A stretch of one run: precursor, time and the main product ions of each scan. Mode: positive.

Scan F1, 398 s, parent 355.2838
95.0148:3.7 97.0982:8.0 100.0766:3.7
121.0959:5.7 163.1542:5.5 165.1664:5.0
207.0720:6.9 227.1839:4.1 228.9831:3.9
245.2302:3.2 263.2421:4.4 264.0226:3.7
280.1183:3.7 296.2382:3.6 304.6890:4.3
313.3052:3.0 331.1263:3.7 331.2274:3.7
331.2670:2.8 331.3020:5.7 337.2748:9.3
348.1980:3.4 353.2654:6.6 353.3100:10.5
355.2797:100.0

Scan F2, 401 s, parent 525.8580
85.1022:17.4 88.0361:38.0 89.0573:33.3
125.0706:13.3 133.0883:87.2 134.0628:12.8
137.1400:12.3 164.0727:11.8 173.0251:12.8
186.1259:26.2 215.1430:11.8 243.0189:12.3
260.0231:13.3 302.0410:12.3 327.1998:80.5
339.2865:21.5 341.3101:100.0 342.3077:21.5
343.3129:11.8 421.2856:14.4 422.2634:13.8
430.4475:20.0 487.2023:11.8 507.3370:12.8
508.3185:23.6 509.4084:33.8 523.3021:13.3
525.8618:57.4

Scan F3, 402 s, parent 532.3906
122.0233:5.2 135.1166:5.0 164.0047:3.8
208.0845:4.9 215.9944:3.3 217.1234:5.4
252.9755:4.7 264.9610:3.5 288.9514:3.1
291.2717:4.2 299.1390:3.8 303.0989:4.9
311.1986:4.0 321.1435:3.5 330.0790:3.3
331.2201:4.2 341.3054:4.9 349.2112:5.9
404.1746:4.2 409.2036:5.6 411.2095:3.3
413.0467:3.5 430.9819:3.5 465.2896:5.4
473.2744:5.6 479.6720:3.5 527.5902:3.5
532.3959:100.0

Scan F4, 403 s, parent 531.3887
91.0697:1.7 95.0854:1.2 162.1018:1.1
170.9614:1.3 208.0002:1.0 211.9377:1.5
230.0553:1.2 235.9114:2.1 247.1134:1.0
262.9249:1.5 277.2661:1.1 303.9864:1.5
312.9872:1.4 344.1408:1.0 389.0518:1.1
402.0515:1.3 417.1670:2.0 459.1383:1.4
464.2735:1.7 465.1019:1.3 465.2162:1.6
467.2795:1.0 491.0274:2.1 494.2063:1.3
495.5400:1.2 499.2767:1.2 502.8662:1.2
531.3895:100.0

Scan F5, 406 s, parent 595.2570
89.0624:6.5 113.1339:7.2 122.0488:7.8
143.1100:5.6 164.9192:5.6 177.0909:6.7
198.1153:7.6 230.0003:6.3 249.1364:6.9
301.0849:7.4 312.3285:5.8 346.9244:6.9
378.2005:6.5 399.2462:5.8 421.2039:7.2
433.2216:7.6 435.2215:9.4 463.2439:8.5
521.2523:6.7 535.2501:17.7 539.2975:6.0
567.2657:6.7 571.1335:6.3 574.4138:5.8
577.3818:5.8 593.2965:12.5 593.3438:8.1
595.2565:100.0

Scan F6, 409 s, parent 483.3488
81.0693:10.6 123.0430:13.2 165.0902:11.2
182.0764:11.2 184.0694:17.2 192.8300:9.2
193.1220:73.6 194.1230:11.6 282.8019:9.2
283.1681:10.6 299.2578:10.2 313.2807:9.9
341.3105:28.4 365.2689:14.2 365.2988:13.9
366.2863:52.5 367.2957:15.2 396.2981:14.9
409.3210:15.8 436.2030:10.2 443.2578:14.2
465.3372:45.9 466.3337:38.9 467.3333:12.9
473.2211:11.2 480.2582:12.2 481.3632:10.6
483.3498:100.0

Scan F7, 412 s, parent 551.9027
111.1196:83.0 117.0925:100.0 138.0586:46.8
157.0974:63.8 175.1395:44.7 180.0618:48.9
182.0146:48.9 253.1364:42.5 253.1717:46.8
273.1868:53.2 291.0191:51.1 300.0862:55.3
302.2155:63.8 307.0044:44.7 343.1902:59.6
395.2858:51.1 396.2958:46.8 414.3790:53.2
460.9802:55.3 461.2743:53.2 463.6740:70.2
475.1496:46.8 497.3072:44.7 503.3031:51.1
508.0859:51.1 511.0273:44.7 534.3369:46.8
548.2853:51.1

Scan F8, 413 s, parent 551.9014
106.0478:46.8 117.0920:100.0 131.0364:46.8
131.0893:44.7 168.0388:61.7 175.1323:91.5
184.0708:51.1 185.1410:53.2 186.1233:72.3
233.1014:55.3 233.1430:48.9 244.1657:66.0
288.9227:66.0 331.6652:85.2 354.3002:40.4
369.0015:48.9 369.3334:38.3 371.2368:48.9
386.8785:42.6 421.2232:48.9 435.2167:46.8
446.4081:44.7 492.8165:38.3 522.8413:59.6
543.8867:38.3 549.3138:53.2 549.3806:57.5
550.2924:57.5

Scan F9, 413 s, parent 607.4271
86.1068:3.5 97.0982:8.1 126.0591:3.5
127.0380:2.9 142.9451:2.8 165.0920:100.0
166.0940:9.8 166.1446:4.6 257.1136:4.0
268.9338:3.1 293.0606:3.6 308.2232:3.3
338.2317:2.9 368.7364:5.9 403.2817:3.2
428.9955:3.5 431.3910:20.5 431.4413:2.9
432.3885:12.0 447.2378:3.3 447.2796:3.8
505.2393:3.5 519.2288:3.6 526.2679:4.0
563.9976:3.2 586.4337:9.9 586.4915:4.0
587.4517:3.5

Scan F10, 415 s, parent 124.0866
123.0525:4.1 123.0941:15.7 124.0682:14.0
124.0876:100.0

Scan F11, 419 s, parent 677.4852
86.8908:7.4 104.1025:4.1 165.0930:4.5
167.0303:4.3 184.0697:16.9 199.1847:6.6
213.0797:5.6 227.0776:5.8 252.2345:4.7
263.0679:6.2 287.1285:4.9 331.7209:6.0
337.1071:3.9 352.1864:4.1 366.1404:4.9
369.1956:5.3 381.2346:6.0 385.1422:4.3
399.8398:4.1 432.1191:5.3 465.2042:6.0
536.5483:9.7 539.5402:5.8 658.5535:4.1
675.3647:4.5 675.4643:8.6 675.5298:4.1
677.4899:100.0

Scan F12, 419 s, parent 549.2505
115.9615:7.4 119.0849:9.6 154.9492:13.0
169.0444:13.0 175.1474:9.3 176.1354:10.8
191.1845:8.9 195.0015:8.0 228.9795:7.7
230.0488:9.9 309.1086:7.7 311.1954:8.0
395.3127:8.6 407.2029:12.0 427.3232:7.4
430.3512:13.0 461.2642:8.6 462.2747:8.9
475.2174:12.0 491.1903:8.3 493.2618:16.4
494.2792:10.5 509.6844:12.0 521.2365:7.7
546.2696:7.4 546.4864:13.6 547.4990:13.6
549.2512:100.0

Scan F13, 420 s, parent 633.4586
115.9641:4.2 150.0617:4.8 185.0625:5.7
198.1415:4.4 229.1269:4.2 303.1408:4.4
323.2205:5.9 337.1008:9.5 341.2386:4.2
355.1216:6.3 431.2527:5.3 435.1788:4.0
440.3047:4.0 459.3897:5.9 471.3425:5.9
472.4360:8.8 473.4555:4.8 487.1560:4.0
495.5022:6.9 522.6318:4.8 532.2535:5.3
557.0277:4.4 564.1245:5.5 571.0907:4.2
606.9803:5.0 620.2662:4.0 631.0955:4.0
633.4564:100.0

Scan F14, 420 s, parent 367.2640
76.0348:6.9 85.0258:5.1 95.0864:5.1
97.0607:6.7 98.9740:5.9 116.0696:5.1
135.1171:6.7 137.0325:8.7 140.0669:6.7
147.1150:6.2 151.1481:7.2 169.0886:10.5
173.0940:6.7 180.0346:6.9 225.0945:4.6
240.1078:4.9 308.1692:4.1 324.3292:5.1
365.1379:15.9 365.2543:4.4 367.2629:100.0

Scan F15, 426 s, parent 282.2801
83.0856:14.6 85.1032:7.4 97.1004:11.7
107.0882:8.8 111.0775:7.9 111.1170:9.0
114.0918:4.7 114.9627:5.2 122.1046:4.3
125.0967:12.4 128.1088:6.7 129.1163:8.1
135.1117:5.6 151.1452:4.9 153.1118:4.3
157.1235:5.8 163.1523:9.9 168.0397:5.8
169.1616:5.2 171.1565:5.6 191.1351:6.1
243.2251:5.4 247.2432:7.2 265.2541:12.6
266.2108:7.2 266.2759:5.6 275.2101:8.8
282.2827:100.0

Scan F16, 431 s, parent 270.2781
116.1124:12.8 148.0925:6.7 149.0118:6.4
153.1285:9.6 172.1338:11.5 173.1297:7.7
193.0829:10.6 229.1095:6.4 230.1455:6.7
231.1363:10.6 252.2322:6.7 270.2767:100.0

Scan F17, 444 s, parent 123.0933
122.0969:100.0 123.0503:60.8 123.0878:76.5

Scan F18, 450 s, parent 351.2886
75.0255:2.6 90.9756:2.0 131.0845:1.7
149.0212:2.3 159.0546:2.2 184.0731:1.8
221.0367:1.7 223.0935:2.1 251.1568:2.0
265.1418:1.9 293.1447:2.2 305.2700:1.6
322.1593:1.7 333.3075:3.2 343.2930:2.3
346.1929:2.2 349.1873:6.7 349.2413:3.1
349.7850:1.6 351.2919:100.0

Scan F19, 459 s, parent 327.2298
80.9510:8.5 83.0491:8.8 83.0875:7.1
97.0589:7.5 111.0773:9.5 122.1016:6.8
123.0430:8.5 135.1159:7.1 157.1231:10.5
167.0314:10.5 167.1448:6.8 168.1468:7.8
196.9739:7.5 199.0817:8.5 238.9573:6.8
266.2597:16.7 279.1484:7.5 280.9022:8.8
283.1494:10.5 285.0751:8.5 289.2149:6.5
307.1881:6.5 307.2483:7.8 325.1263:10.5
325.1606:11.2 325.3090:11.9 325.3608:6.8
327.2259:100.0

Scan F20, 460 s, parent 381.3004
109.1002:2.9 125.1223:2.3 131.0018:2.4
134.0932:2.2 138.0612:2.2 140.9845:2.4
144.0648:3.0 157.0156:2.2 158.9904:3.3
167.0387:2.3 168.9514:2.5 174.8959:3.3
176.9974:4.1 189.0058:6.9 200.9940:2.5
203.0223:2.9 227.0530:2.3 252.8811:2.3
265.0828:2.7 283.2384:3.9 315.1737:2.8
339.1853:14.8 341.1756:5.0 342.1850:3.6
357.1937:7.4 365.3525:4.8 379.2932:2.3
381.3004:100.0

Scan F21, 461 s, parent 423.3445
86.0979:8.9 101.8598:15.3 119.0850:8.6
120.9827:8.3 148.1181:7.3 155.0134:8.6
162.9811:11.2 177.1591:8.3 180.9951:6.7
199.0243:6.4 213.0379:7.0 213.1603:7.7
220.0329:6.4 221.1160:7.3 229.2045:6.4
239.1439:7.0 241.1908:7.0 248.2019:8.3
252.2696:7.0 265.2554:12.1 275.2222:9.9
363.1827:12.1 408.3655:6.7 421.1787:10.5
421.3141:18.2 421.3652:11.8 421.4352:10.9
423.3470:100.0

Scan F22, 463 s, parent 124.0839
83.0588:3.3 107.0602:1.9 115.9628:2.0
116.9695:1.2 119.0205:1.6 124.0865:100.0

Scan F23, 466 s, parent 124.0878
115.9646:2.5 124.0864:100.0

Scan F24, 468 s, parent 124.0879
83.0570:1.8 102.9535:2.0 124.0863:100.0

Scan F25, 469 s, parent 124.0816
84.0450:73.8 107.0610:100.0 116.9697:100.0

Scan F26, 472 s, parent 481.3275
80.9305:6.2 87.0418:5.5 134.0867:6.2
148.9449:9.4 165.0875:17.3 166.0839:5.8
167.0661:6.0 184.9527:4.8 211.1362:5.5
284.2754:6.7 284.8156:5.3 286.9056:4.6
307.2781:5.1 317.2413:6.2 317.9928:4.6
333.1483:7.6 339.2292:100.0 340.2309:21.2
342.8433:4.6 393.3069:6.0 402.7560:5.3
432.8178:4.8 463.3495:5.1 478.1809:4.6
478.2773:4.6 478.3248:4.6 479.3499:11.7
481.3246:76.3

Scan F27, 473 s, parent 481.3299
80.9490:9.2 113.0599:8.0 128.9514:5.8
137.0038:7.1 165.0756:7.7 181.1198:7.4
190.8963:5.8 193.1955:12.9 195.0989:8.0
216.1062:6.4 227.0708:5.8 288.8261:5.5
309.0952:6.8 310.2386:9.5 339.2288:100.0
339.2897:5.5 340.2388:16.3 341.2296:11.0
354.8476:10.1 377.3076:6.1 393.8377:5.5
397.0396:5.5 406.1972:6.4 452.5156:9.5
455.7648:9.5 462.0024:8.6 479.2712:5.5
481.3281:26.7

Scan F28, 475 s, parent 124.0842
83.0598:4.0 102.9556:2.5 115.9645:2.1
116.9736:2.3 124.0866:100.0

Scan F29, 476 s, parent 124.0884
81.0692:1.4 83.0564:3.8 90.8914:2.3
124.0862:100.0

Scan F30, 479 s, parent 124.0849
83.0588:1.7 84.0453:2.4 84.0777:2.0
107.0658:2.4 108.0642:3.1 124.0864:100.0

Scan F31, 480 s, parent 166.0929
84.0405:5.9 107.0483:10.8 120.0747:4.9
124.0855:95.4 125.0701:7.3 126.0527:6.5
138.0607:8.4 147.0440:10.8 148.0770:7.0
166.0964:100.0

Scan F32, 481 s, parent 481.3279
136.1164:3.8 137.0322:3.9 151.0806:3.5
165.0920:7.5 170.0237:5.5 175.1249:3.1
176.9919:6.1 184.8008:3.2 184.8863:9.4
191.1348:3.9 195.1042:2.8 222.8822:2.8
242.8552:3.0 254.9792:3.8 299.0594:4.2
309.2893:3.1 339.2285:100.0 339.2961:2.8
340.2269:20.0 340.2905:3.1 381.2732:3.9
421.3129:6.2 422.3096:7.5 436.3490:3.5
437.2404:3.1 438.1599:3.4 479.3410:6.3
481.3298:48.7

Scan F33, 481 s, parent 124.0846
123.0920:12.1 123.9633:1.1 124.0398:1.5
124.0861:100.0

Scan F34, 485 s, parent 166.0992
80.9471:6.0 110.0851:6.8 120.0816:6.0
124.0867:34.9 125.0914:9.7 142.9649:7.1
147.0871:5.8 148.0780:5.8 150.0760:5.5
166.0969:100.0

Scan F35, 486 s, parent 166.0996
81.0443:7.7 122.0799:9.8 124.0855:50.4
125.0823:8.3 148.0905:7.1 150.1027:5.5
151.0111:7.7 166.0962:100.0

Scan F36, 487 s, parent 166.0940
84.0456:19.6 85.0383:8.6 108.0705:16.8
124.0849:100.0 125.0844:15.9 148.0854:17.3
150.1024:16.4 151.0051:9.5

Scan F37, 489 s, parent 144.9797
85.0366:11.4 104.0421:13.2 121.9657:100.0
122.9329:8.3 122.9700:6.8 123.9644:25.5
133.9592:5.5

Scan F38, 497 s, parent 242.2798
82.9501:54.8 147.0952:29.0 161.1349:48.4
171.0704:29.0 184.8876:100.0 224.9860:48.4

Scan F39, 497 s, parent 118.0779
76.9324:100.0 112.9512:36.6

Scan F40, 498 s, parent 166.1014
80.9463:12.9 81.0407:4.5 83.0586:7.4
107.0626:5.5 124.0871:99.8 124.1151:5.5
125.0702:7.1 148.0850:5.3 149.0289:9.8
166.0994:100.0

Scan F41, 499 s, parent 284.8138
90.9742:100.0 121.1006:60.0 134.0958:63.3
191.1762:96.6 192.9130:76.7 225.2404:63.3
228.8929:70.0 231.9085:63.3 240.8699:53.3
248.2387:73.3 261.8941:63.3 266.2819:60.0
277.9039:56.7

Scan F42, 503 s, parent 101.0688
100.0751:15.3 100.1102:12.1 101.0718:100.0
101.1151:8.5

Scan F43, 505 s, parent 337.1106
88.0462:60.5 135.0928:60.5 142.1195:68.4
152.0077:57.9 212.2036:60.5 216.8871:42.1
234.0387:42.1 238.8654:60.5 290.2469:71.0
301.2028:57.9 317.2935:79.0 335.3019:100.0
335.3403:57.9

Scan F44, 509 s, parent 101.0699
83.0844:4.1 89.0031:4.3 98.0093:5.4
101.0697:100.0

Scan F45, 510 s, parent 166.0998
85.0396:11.6 110.0721:4.1 116.9752:6.3
120.0789:5.1 124.0515:6.1 124.0865:65.1
125.0815:24.0 126.0988:3.7 148.0856:4.7
151.9946:7.7 166.0966:100.0

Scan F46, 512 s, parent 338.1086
85.0640:17.3 123.0413:22.8 123.1151:18.9
140.0669:15.8 140.9718:15.0 177.1387:18.9
177.1611:24.4 191.1854:25.2 201.8933:24.4
235.8936:15.0 237.2175:12.6 256.2409:17.3
269.2802:34.6 277.2846:18.9 295.6920:30.7
303.2231:18.9 318.1552:26.0 321.3141:17.3
331.1276:12.6 338.1108:100.0

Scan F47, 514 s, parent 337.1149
99.1156:71.4 107.0865:67.9 107.9641:100.0
121.1007:89.3 149.1339:92.9 153.1226:82.1
175.1290:57.1 237.8810:67.9 256.2575:57.1
292.9773:67.9 303.2962:71.4 317.2938:71.4
321.3219:57.1 334.0570:64.3 335.2471:82.1

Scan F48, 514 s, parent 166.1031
83.0628:13.7 84.0428:7.8 107.0639:11.8
110.1011:10.3 120.0806:15.7 124.0635:19.1
124.0861:100.0 125.0903:29.4 126.0942:13.7
148.0942:14.2 149.0831:10.3

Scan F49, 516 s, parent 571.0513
81.0258:9.6 87.0407:8.9 117.0714:12.5
121.0939:10.7 126.0295:10.7 148.0475:10.7
166.0493:10.0 175.1347:10.3 195.1374:10.7
215.1519:8.5 264.2873:13.3 273.1870:19.2
284.8127:10.7 293.0743:10.0 303.2274:9.2
309.2522:8.5 320.8806:8.9 339.2918:11.4
370.1512:9.2 424.7373:9.6 436.1353:13.3
473.4357:12.2 501.2730:16.6 522.8813:8.5
554.5114:10.3 568.2702:13.6 568.4208:10.3
571.0557:100.0

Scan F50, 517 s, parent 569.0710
99.0827:50.9 117.0898:38.6 118.0781:40.4
145.0307:68.4 147.1153:52.6 190.9008:100.0
198.1441:40.4 215.1463:38.6 245.1494:45.6
264.2594:42.1 284.8176:64.9 285.1964:57.9
301.1388:47.4 305.8832:38.6 310.3096:66.7
328.2509:49.1 339.2875:43.8 354.9868:52.6
387.2316:50.9 387.9864:42.1 429.2810:38.6
442.3081:56.2 475.3505:38.6 495.3278:47.4
549.4341:38.6 566.3580:50.9 567.2865:86.0
567.3768:45.6

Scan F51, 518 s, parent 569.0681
80.9492:64.0 81.0314:45.9 105.0734:60.6
117.0919:100.0 118.1020:42.6 184.0777:68.9
186.1169:83.6 200.9592:55.7 215.1428:78.7
226.9483:65.6 233.1732:100.0 248.1707:52.5
282.2852:52.5 284.8191:65.6 307.2492:59.0
309.8095:54.1 311.1790:44.3 401.2246:47.6
409.2721:72.1 455.6877:47.6 457.9830:67.2
467.8153:47.6 468.2826:60.6 475.7817:52.5
535.5154:57.4 566.4325:42.6 566.5829:42.6
566.6202:42.6

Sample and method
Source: Homo sapiens
Mass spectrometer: impact
Sample: extract: ethanol-water (9:1); time: day 24; material: feces; clinical group: healthy; method: C18 reverse phase, ESI positive, Maxis Impact HD
Project: Malawi Legume Study
Keywords: Stool, metabolomics
MassIVE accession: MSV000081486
